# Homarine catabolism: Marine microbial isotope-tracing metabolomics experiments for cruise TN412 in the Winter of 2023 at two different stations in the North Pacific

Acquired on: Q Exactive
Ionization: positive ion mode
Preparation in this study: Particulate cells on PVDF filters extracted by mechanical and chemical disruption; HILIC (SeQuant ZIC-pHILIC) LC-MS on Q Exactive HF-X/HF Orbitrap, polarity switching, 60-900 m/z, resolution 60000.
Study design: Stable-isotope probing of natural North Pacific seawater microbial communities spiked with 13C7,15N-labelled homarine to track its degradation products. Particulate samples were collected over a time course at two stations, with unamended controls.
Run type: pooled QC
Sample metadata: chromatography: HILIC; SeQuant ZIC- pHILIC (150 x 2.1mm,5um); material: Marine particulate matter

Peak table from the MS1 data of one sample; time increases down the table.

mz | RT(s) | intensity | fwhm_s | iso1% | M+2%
217.089 | 468 | 3.6e4 | 58 | - | -
174.113 | 469 | 4.4e4 | 21 | - | -
173.129 | 469 | 1.7e5 | 20 | - | -
206.025 | 469 | 3.9e4 | 43 | - | -
277.088 | 469 | 3.6e4 | 31 | - | -
159.031 | 469 | 3.5e4 | 31 | - | -
164.136 | 470 | 3.1e4 | 21 | - | -
165.067 | 471 | 7.6e4 | 18 | - | -
130.050 | 471 | 3.6e4 | 18 | - | -
244.935 | 471 | 3.5e4 | 24 | - | -
95.050 | 472 | 5.6e4 | 69 | - | -
199.180 | 472 | 2.9e4 | 9 | - | -
219.989 | 473 | 3.4e4 | 21 | - | -
189.123 | 474 | 7.4e4 | 18 | - | -
142.086 | 474 | 6.5e4 | 77 | - | -
333.082 | 474 | 4.1e4 | 20 | - | -
259.148 | 474 | 3.6e4 | 17 | - | -
136.087 | 475 | 2.6e5 | 6 | - | -
152.082 | 475 | 1.6e5 | 7 | - | -
109.076 | 475 | 1.5e5 | 4 | - | -
126.066 | 475 | 1.5e5 | 4 | - | -
164.093 | 475 | 1.2e5 | 5 | - | -
165.114 | 475 | 1.2e5 | 4 | - | -
111.092 | 475 | 1.1e5 | 5 | - | -
176.093 | 475 | 1.0e5 | 7 | - | -
108.056 | 475 | 9.2e4 | 5 | - | -
148.087 | 475 | 8.7e4 | 7 | - | -
153.077 | 475 | 8.3e4 | 5 | - | -
192.124 | 475 | 8.1e4 | 4 | - | -
117.066 | 475 | 8.1e4 | 7 | - | -
127.087 | 475 | 7.3e4 | 4 | - | -
114.067 | 475 | 7.2e4 | 5 | - | -
129.066 | 475 | 6.1e4 | 5 | - | -
102.067 | 475 | 6.0e4 | 4 | - | -
120.056 | 475 | 5.9e4 | 8 | - | -
142.098 | 475 | 5.0e4 | 5 | - | -
96.056 | 475 | 5.0e4 | 5 | - | -
244.118 | 475 | 4.8e4 | 11 | - | -
257.152 | 475 | 4.7e4 | 15 | - | -
198.124 | 475 | 4.6e4 | 6 | - | -
216.096 | 475 | 4.2e4 | 20 | - | -
215.103 | 475 | 3.9e4 | 8 | - | -
96.045 | 475 | 3.9e4 | 5 | - | -
101.108 | 475 | 3.8e4 | 10 | - | -
151.087 | 475 | 3.7e4 | 13 | - | -
270.148 | 475 | 3.5e4 | 23 | - | -
186.124 | 475 | 3.5e4 | 33 | - | -
112.175 | 477 | 4.4e4 | 12 | - | -
112.421 | 477 | 3.4e4 | 14 | - | -
332.048 | 477 | 3.3e4 | 15 | - | -
148.039 | 478 | 3.6e4 | 34 | - | -
239.149 | 478 | 3.2e4 | 7 | - | -
124.038 | 478 | 3.0e4 | 21 | - | -
124.004 | 479 | 3.8e4 | 17 | - | -
392.288 | 479 | 3.7e4 | 51 | - | -
102.055 | 479 | 2.9e4 | 20 | - | -
118.420 | 480 | 4.0e4 | 5 | - | -
354.099 | 480 | 3.1e4 | 35 | - | -
182.103 | 480 | 3.0e4 | 6 | - | -
113.110 | 481 | 1.5e5 | 48 | - | -
118.154 | 481 | 5.8e4 | 7 | - | -
257.267 | 481 | 5.5e4 | 15 | - | -
340.029 | 481 | 4.6e4 | 57 | - | -
118.019 | 481 | 3.8e4 | 5 | - | -
91.042 | 481 | 3.0e4 | 43 | - | -
123.103 | 481 | 1.3e5 | 14 | - | -
274.057 | 481 | 1.3e5 | 124 | - | -
120.972 | 481 | 1.1e5 | 117 | - | -
121.090 | 481 | 5.5e4 | 14 | - | -
215.088 | 481 | 4.2e4 | 17 | - | -
118.181 | 482 | 4.0e4 | 8 | - | -
178.963 | 483 | 3.6e4 | 8 | - | -
91.055 | 484 | 2.0e5 | 66 | - | -
122.094 | 484 | 1.2e5 | 12 | - | -
186.944 | 484 | 1.1e5 | 91 | - | -
180.052 | 484 | 6.4e4 | 15 | - | -
105.045 | 484 | 3.9e4 | 49 | - | -
204.123 | 485 | 2.4e5 | 14 | - | -
141.066 | 485 | 1.6e5 | 15 | - | -
94.546 | 485 | 5.5e4 | 31 | - | -
216.095 | 485 | 4.1e4 | 15 | - | -
259.148 | 485 | 4.0e4 | 8 | - | -
108.081 | 485 | 3.6e4 | 7 | - | -
176.140 | 486 | 1.8e5 | 14 | - | -
98.097 | 486 | 9.6e4 | 177 | - | -
117.754 | 486 | 8.2e4 | 13 | - | -
118.420 | 486 | 8.1e4 | 6 | - | -
139.050 | 486 | 5.0e4 | 32 | - | -
198.185 | 486 | 3.8e4 | 80 | - | -
172.116 | 488 | 2.1e5 | 212 | - | -
112.051 | 488 | 8.0e4 | 9 | - | -
95.050 | 488 | 6.0e4 | 37 | - | -
207.059 | 488 | 5.1e4 | 13 | - | -
199.170 | 488 | 3.8e4 | 48 | - | -
155.054 | 489 | 1.0e5 | 9 | - | -
261.121 | 489 | 3.7e4 | 31 | - | -
183.077 | 490 | 1.3e5 | 16 | - | -
133.072 | 490 | 1.1e5 | 10 | - | -
223.097 | 490 | 4.9e4 | 15 | - | -
112.062 | 490 | 3.6e4 | 18 | - | -
222.112 | 490 | 3.4e4 | 10 | - | -
206.025 | 490 | 3.1e4 | 14 | - | -
242.150 | 491 | 2.1e5 | 15 | - | -
315.301 | 491 | 3.8e4 | 25 | - | -
106.066 | 491 | 3.3e4 | 13 | - | -
191.111 | 492 | 6.2e4 | 132 | - | -
257.267 | 492 | 4.0e4 | 128 | - | -
115.123 | 492 | 3.8e4 | 8 | - | -
98.985 | 492 | 3.2e4 | 33 | - | -
193.095 | 492 | 3.1e4 | 11 | - | -
244.935 | 492 | 2.9e4 | 31 | - | -
84.012 | 492 | 7.0e4 | 38 | - | -
354.099 | 492 | 5.0e4 | 52 | - | -
113.046 | 492 | 3.6e4 | 11 | - | -
384.358 | 492 | 2.9e4 | 10 | - | -
112.175 | 493 | 3.7e4 | 13 | - | -
157.097 | 494 | 1.8e5 | 16 | - | -
152.057 | 495 | 1.4e5 | 16 | - | -
268.104 | 495 | 6.3e4 | 21 | - | -
396.037 | 495 | 3.1e4 | 71 | - | -
172.097 | 496 | 4.0e4 | 22 | - | -
84.064 | 496 | 3.8e4 | 106 | - | -
60.058 | 496 | 2.8e4 | 19 | - | -
113.110 | 497 | 1.3e5 | 6 | - | -
166.108 | 497 | 7.9e4 | 16 | - | -
112.051 | 497 | 6.1e4 | 5 | - | -
356.192 | 498 | 3.2e4 | 14 | - | -
96.045 | 499 | 3.6e4 | 36 | - | -
139.123 | 499 | 3.0e4 | 25 | - | -
238.988 | 500 | 3.0e4 | 9 | - | -
164.093 | 501 | 3.1e5 | 5 | - | -
109.076 | 501 | 3.1e5 | 4 | - | -
146.076 | 501 | 3.0e5 | 4 | - | -
138.066 | 501 | 2.9e5 | 5 | - | -
113.071 | 501 | 2.9e5 | 4 | - | -
152.082 | 501 | 2.8e5 | 5 | - | -
166.098 | 501 | 2.7e5 | 4 | - | -
139.098 | 501 | 2.7e5 | 8 | - | -
165.114 | 501 | 2.4e5 | 4 | - | -
85.077 | 501 | 2.2e5 | 4 | - | -
232.120 | 501 | 2.2e5 | 4 | - | -
111.056 | 501 | 2.1e5 | 4 | - | -
128.082 | 501 | 1.9e5 | 4 | - | -
176.093 | 501 | 1.8e5 | 4 | - | -
114.067 | 501 | 1.7e5 | 5 | - | -
108.056 | 501 | 1.7e5 | 5 | - | -
117.066 | 501 | 1.5e5 | 4 | - | -
96.056 | 501 | 1.5e5 | 6 | - | -
222.134 | 501 | 1.4e5 | 4 | - | -
195.088 | 501 | 1.3e5 | 4 | - | -
135.067 | 501 | 1.3e5 | 5 | - | -
127.087 | 501 | 1.3e5 | 5 | - | -
233.114 | 501 | 1.2e5 | 6 | - | -
100.051 | 501 | 1.1e5 | 4 | - | -
195.124 | 501 | 1.1e5 | 5 | - | -
111.067 | 501 | 1.1e5 | 4 | - | -
231.135 | 501 | 9.8e4 | 5 | - | -
141.066 | 501 | 9.5e4 | 4 | - | -
99.092 | 501 | 9.3e4 | 5 | - | -
244.119 | 501 | 8.9e4 | 5 | - | -
93.045 | 501 | 6.0e4 | 5 | - | -
111.080 | 501 | 6.0e4 | 7 | - | -
129.066 | 501 | 5.9e4 | 5 | - | -
230.140 | 501 | 5.8e4 | 5 | - | -
257.153 | 501 | 5.8e4 | 18 | - | -
129.077 | 501 | 3.9e4 | 11 | - | -
141.114 | 501 | 3.8e4 | 50 | - | -
187.108 | 501 | 3.7e4 | 8 | - | -
228.123 | 501 | 3.5e4 | 33 | - | -
245.150 | 501 | 3.5e4 | 30 | - | -
82.066 | 502 | 4.3e4 | 23 | - | -
193.021 | 502 | 3.2e4 | 11 | - | -
340.348 | 502 | 3.2e4 | 45 | - | -
174.113 | 502 | 3.2e4 | 8 | - | -
150.058 | 503 | 2.4e5 | 16 | - | -
186.039 | 503 | 1.8e5 | 15 | - | -
133.032 | 503 | 6.3e4 | 15 | - | -
163.033 | 503 | 2.8e4 | 28 | - | -
130.050 | 503 | 3.0e5 | 16 | - | -
137.046 | 503 | 2.8e5 | 15 | - | -
269.088 | 504 | 7.4e4 | 12 | - | -
84.045 | 504 | 5.3e4 | 26 | - | -
230.248 | 504 | 4.1e4 | 65 | - | -
69.045 | 504 | 2.9e4 | 19 | - | -
102.128 | 504 | 2.9e4 | 14 | - | -
143.049 | 505 | 1.0e5 | 41 | - | -
291.070 | 505 | 6.9e4 | 16 | - | -
233.039 | 505 | 3.6e4 | 9 | - | -
112.421 | 506 | 4.5e4 | 7 | - | -
128.071 | 506 | 4.2e4 | 18 | - | -
111.805 | 506 | 3.9e4 | 29 | - | -
160.097 | 507 | 2.3e5 | 14 | 10 | -
152.071 | 507 | 5.1e4 | 11 | - | -
111.044 | 507 | 4.1e4 | 7 | - | -
120.066 | 507 | 3.5e4 | 69 | - | -
282.030 | 507 | 3.3e4 | 20 | - | -
138.043 | 507 | 3.3e4 | 14 | - | -
88.076 | 508 | 2.9e5 | 5 | - | -
146.081 | 509 | 3.6e4 | 29 | - | -
64.017 | 509 | 3.6e4 | 18 | - | -
91.051 | 509 | 3.0e4 | 33 | - | -
231.028 | 511 | 3.0e4 | 18 | - | -
159.157 | 512 | 5.9e4 | 18 | - | -
141.001 | 513 | 2.3e5 | 91 | - | -
355.368 | 513 | 3.3e4 | 49 | - | -
105.074 | 514 | 1.5e5 | 145 | - | -
109.102 | 514 | 3.1e4 | 53 | - | -
102.092 | 514 | 1.9e5 | 123 | - | -
113.110 | 514 | 1.4e5 | 14 | - | -
119.083 | 514 | 2.8e4 | 10 | - | -
113.000 | 515 | 8.9e4 | 9 | - | -
123.021 | 515 | 5.3e4 | 9 | - | -
152.047 | 515 | 5.0e4 | 40 | - | -
276.093 | 515 | 4.6e4 | 78 | - | -
205.097 | 516 | 7.1e4 | 12 | - | -
201.025 | 516 | 5.7e4 | 9 | - | -
151.035 | 517 | 3.7e4 | 23 | - | -
91.042 | 517 | 3.1e4 | 21 | - | -
86.061 | 518 | 3.0e5 | 12 | - | -
347.145 | 518 | 5.2e4 | 15 | - | -
176.128 | 519 | 9.7e4 | 14 | - | -
188.071 | 519 | 9.2e4 | 13 | - | -
450.249 | 519 | 3.5e4 | 8 | - | -
112.175 | 519 | 3.0e4 | 24 | - | -
309.041 | 520 | 2.5e5 | 186 | - | -
112.051 | 520 | 9.6e4 | 6 | - | -
225.079 | 520 | 3.7e4 | 12 | - | -
188.038 | 520 | 3.3e4 | 13 | - | -
315.158 | 522 | 3.6e4 | 46 | - | -
213.124 | 522 | 3.0e4 | 9 | - | -
94.546 | 523 | 7.8e4 | 6 | - | -
148.039 | 523 | 3.2e4 | 20 | - | -
186.113 | 524 | 1.7e5 | 14 | - | -
112.087 | 524 | 7.4e4 | 6 | - | -
189.123 | 524 | 3.3e4 | 24 | - | -
213.094 | 525 | 8.2e4 | 29 | - | -
226.108 | 525 | 3.4e4 | 42 | - | -
178.963 | 525 | 3.2e4 | 47 | - | -
164.136 | 526 | 3.5e4 | 31 | - | -
141.005 | 526 | 2.9e4 | 17 | - | -
142.052 | 526 | 9.3e4 | 37 | - | -
112.051 | 527 | 2.2e5 | 6 | - | -
113.109 | 528 | 1.4e5 | 5 | - | -
73.533 | 528 | 4.8e4 | 19 | - | -
112.051 | 529 | 2.4e5 | 12 | - | -
182.067 | 529 | 2.0e5 | 13 | - | -
201.196 | 529 | 4.7e4 | 19 | - | -
244.093 | 530 | 1.2e5 | 11 | 18 | -
60.058 | 530 | 3.4e4 | 11 | - | -
185.092 | 531 | 9.2e4 | 12 | - | -
167.047 | 531 | 3.6e4 | 38 | - | -
143.082 | 532 | 1.7e5 | 13 | - | -
318.112 | 532 | 5.3e4 | 62 | - | -
95.019 | 532 | 3.7e4 | 14 | - | -
257.153 | 533 | 4.6e4 | 23 | - | -
161.092 | 533 | 4.4e4 | 40 | - | -
180.118 | 533 | 3.9e4 | 18 | - | -
83.537 | 533 | 3.0e4 | 21 | - | -
209.084 | 534 | 1.5e5 | 14 | - | -
113.110 | 534 | 1.2e5 | 9 | - | -
163.033 | 534 | 3.2e4 | 17 | - | -
216.005 | 534 | 2.8e4 | 7 | - | -
175.108 | 535 | 2.7e5 | 17 | 13 | 11
180.125 | 535 | 1.4e5 | 17 | - | -
174.113 | 535 | 5.3e4 | 15 | - | -
368.098 | 535 | 4.2e4 | 13 | - | -
111.081 | 535 | 3.0e4 | 10 | - | -
170.118 | 536 | 2.4e5 | 13 | - | -
158.081 | 536 | 1.7e5 | 18 | 18 | -
356.192 | 537 | 6.7e4 | 7 | - | -
198.113 | 537 | 3.0e4 | 22 | - | -
85.077 | 538 | 2.5e5 | 4 | - | -
91.055 | 538 | 1.5e5 | 47 | - | -
80.050 | 538 | 7.3e4 | 221 | - | -
123.007 | 538 | 3.5e4 | 53 | - | -
181.122 | 538 | 1.9e5 | 19 | - | -
179.997 | 538 | 3.9e4 | 48 | - | -
162.076 | 538 | 3.8e4 | 10 | - | -
221.084 | 538 | 3.2e4 | 14 | - | -
178.118 | 538 | 3.0e4 | 12 | - | -
176.105 | 539 | 1.0e5 | 17 | - | -
221.023 | 539 | 4.7e4 | 22 | - | -
226.180 | 539 | 3.3e4 | 62 | - | -
122.007 | 540 | 2.4e5 | 111 | - | -
275.091 | 540 | 2.2e5 | 115 | - | -
285.145 | 540 | 2.2e5 | 15 | 14 | -
95.050 | 540 | 7.3e4 | 30 | - | -
185.077 | 540 | 4.8e4 | 51 | - | -
163.110 | 540 | 3.5e4 | 10 | - | -
179.122 | 540 | 2.9e4 | 9 | - | -
135.030 | 541 | 1.2e5 | 12 | - | -
190.013 | 541 | 9.1e4 | 9 | - | -
197.115 | 541 | 6.8e4 | 9 | - | -
175.036 | 541 | 4.6e4 | 13 | - | -
136.087 | 542 | 3.2e5 | 4 | - | -
113.071 | 542 | 3.1e5 | 4 | - | -
126.066 | 542 | 3.1e5 | 4 | - | -
163.098 | 542 | 3.0e5 | 14 | - | -
89.072 | 542 | 2.2e5 | 4 | - | -
87.092 | 542 | 2.2e5 | 7 | - | -
128.082 | 542 | 2.1e5 | 5 | - | -
138.066 | 542 | 2.0e5 | 5 | - | -
114.067 | 542 | 2.0e5 | 5 | - | -
166.098 | 542 | 1.7e5 | 4 | - | -
127.087 | 542 | 1.6e5 | 4 | - | -
111.092 | 542 | 1.6e5 | 5 | - | -
178.108 | 542 | 1.6e5 | 4 | - | -
103.087 | 542 | 1.5e5 | 5 | - | -
100.051 | 542 | 1.4e5 | 6 | - | -
176.093 | 542 | 1.3e5 | 5 | - | -
108.056 | 542 | 1.2e5 | 5 | - | -
153.077 | 542 | 1.1e5 | 5 | - | -
165.114 | 542 | 1.1e5 | 4 | - | -
141.066 | 542 | 1.1e5 | 4 | - | -
100.040 | 542 | 1.1e5 | 3 | - | -
195.088 | 542 | 1.0e5 | 5 | - | -
129.066 | 542 | 9.8e4 | 4 | - | -
109.076 | 542 | 9.1e4 | 7 | - | -
206.104 | 542 | 8.9e4 | 7 | - | -
103.051 | 542 | 6.3e4 | 13 | - | -
237.146 | 542 | 5.7e4 | 15 | - | -
154.051 | 542 | 5.5e4 | 13 | - | -
114.055 | 542 | 5.4e4 | 6 | - | -
233.113 | 542 | 4.5e4 | 18 | - | -
228.123 | 542 | 4.4e4 | 20 | - | -
135.067 | 542 | 4.2e4 | 20 | - | -
206.139 | 542 | 4.2e4 | 19 | - | -
91.051 | 542 | 3.9e4 | 16 | - | -
72.045 | 542 | 3.7e4 | 16 | - | -
256.079 | 542 | 3.4e4 | 12 | - | -
154.062 | 542 | 2.9e4 | 11 | - | -
139.123 | 542 | 2.8e4 | 24 | - | -
255.120 | 543 | 5.7e4 | 12 | - | -
190.050 | 543 | 2.9e4 | 10 | - | -
149.100 | 544 | 7.2e4 | 12 | - | -
146.118 | 545 | 2.2e5 | 12 | - | -
207.059 | 545 | 4.3e4 | 37 | - | -
226.022 | 545 | 3.7e4 | 44 | - | -
60.058 | 545 | 3.1e4 | 12 | - | -
168.069 | 546 | 2.7e5 | 12 | - | -
183.029 | 546 | 1.4e5 | 48 | - | -
340.348 | 546 | 3.1e4 | 28 | - | -
141.005 | 546 | 3.1e4 | 34 | - | -
94.547 | 547 | 7.4e4 | 12 | - | -
64.017 | 547 | 3.5e4 | 6 | - | -
91.543 | 547 | 3.4e4 | 13 | - | -
122.081 | 547 | 3.4e4 | 9 | - | -
227.184 | 547 | 3.0e4 | 22 | - | -
197.009 | 547 | 3.0e4 | 27 | - | -
223.987 | 548 | 4.3e4 | 36 | - | -
236.954 | 548 | 4.1e4 | 38 | - | -
107.071 | 548 | 3.4e4 | 28 | - | -
259.148 | 548 | 3.1e4 | 33 | - | -
178.963 | 548 | 3.0e4 | 5 | - | -
150.027 | 549 | 3.5e4 | 78 | - | -
122.032 | 549 | 4.6e4 | 12 | - | -
173.092 | 550 | 1.6e5 | 12 | - | -
140.054 | 550 | 9.3e4 | 12 | - | -
167.054 | 550 | 6.9e4 | 14 | - | -
189.123 | 550 | 4.9e4 | 19 | - | -
368.098 | 550 | 3.3e4 | 6 | - | -
215.088 | 551 | 3.0e4 | 6 | - | -
115.087 | 552 | 3.2e4 | 13 | - | -
121.040 | 553 | 6.9e4 | 6 | - | -
129.103 | 553 | 6.4e4 | 10 | - | -
93.045 | 553 | 4.2e4 | 16 | - | -
178.963 | 553 | 3.2e4 | 15 | - | -
147.048 | 554 | 2.9e5 | 13 | - | -
199.042 | 554 | 8.0e4 | 45 | - | -
259.008 | 554 | 4.5e4 | 30 | - | -
355.368 | 554 | 3.0e4 | 11 | - | -
166.086 | 555 | 8.9e4 | 11 | - | -
213.094 | 556 | 7.7e4 | 59 | - | -
277.089 | 557 | 1.9e5 | 11 | - | -
166.073 | 557 | 1.5e5 | 14 | - | -
140.004 | 557 | 1.3e5 | 40 | - | -
161.100 | 557 | 9.8e4 | 13 | - | -
158.015 | 557 | 9.5e4 | 26 | - | -
227.018 | 557 | 4.1e4 | 14 | - | -
354.099 | 557 | 3.6e4 | 24 | - | -
187.108 | 557 | 3.5e4 | 19 | - | -
333.082 | 558 | 5.9e4 | 44 | - | -
272.134 | 558 | 4.9e4 | 15 | - | -
238.988 | 558 | 4.8e4 | 43 | - | -
142.002 | 558 | 3.8e4 | 41 | - | -
155.982 | 558 | 3.7e4 | 39 | - | -
123.007 | 558 | 3.4e4 | 23 | - | -
143.082 | 559 | 2.7e5 | 13 | 8 | -
182.032 | 559 | 1.2e5 | 50 | - | -
237.987 | 559 | 1.2e5 | 25 | - | -
313.000 | 559 | 8.1e4 | 51 | - | -
241.019 | 559 | 6.1e4 | 27 | - | -
239.985 | 559 | 5.4e4 | 22 | - | -
368.067 | 559 | 3.7e4 | 10 | - | -
392.288 | 559 | 3.6e4 | 118 | - | -
72.081 | 560 | 3.1e5 | 20 | 9 | -
113.110 | 560 | 1.5e5 | 8 | - | -
225.021 | 560 | 1.3e5 | 45 | - | -
112.421 | 560 | 3.5e4 | 16 | - | -
154.086 | 560 | 3.3e4 | 12 | - | -
